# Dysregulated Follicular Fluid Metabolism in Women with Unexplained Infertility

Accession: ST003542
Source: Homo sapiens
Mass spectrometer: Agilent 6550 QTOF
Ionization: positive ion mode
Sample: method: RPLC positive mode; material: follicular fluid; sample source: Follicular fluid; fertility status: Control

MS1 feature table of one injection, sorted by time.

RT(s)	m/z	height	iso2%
1188	202.045	4.9e2	-
1188	140.986	4.5e2	-
1188	129.054	4.4e2	-
1188	202.998	4.1e2	-
1188	237.147	3.9e2	-
1188	231.053	3.3e2	-
1188	169.048	3.2e2	-
1189	217.012	4.4e2	-
1189	147.115	3.8e2	-
1189	316.968	3.5e2	-
1190	188.069	5.3e2	-
1190	195.036	4.7e2	-
1190	163.111	3.6e2	-
1190	223.094	3.1e2	-
1192	452.878	5.3e2	-
1192	174.112	4.5e2	-
1192	134.886	3.7e2	-
1193	137.042	6.2e2	-
1193	209.115	5.6e2	-
1193	207.079	5.5e2	-
1193	243.924	5.0e2	-
1193	192.844	5.0e2	-
1193	133.975	4.9e2	-
1193	158.079	4.0e2	-
1193	164.038	3.4e2	-
1195	161.059	7.1e2	-
1195	255.105	5.7e2	-
1195	130.085	5.4e2	-
1195	237.061	5.4e2	-
1195	162.111	4.3e2	-
1195	399.309	3.4e2	-
1195	258.042	3.3e2	-
1197	149.064	8.8e2	-
1197	146.060	8.0e2	-
1197	123.043	6.8e2	-
1197	155.038	5.1e2	-
1197	287.051	4.0e2	-
1197	199.048	3.0e2	-
1198	161.037	4.1e2	-
1198	148.058	3.5e2	-
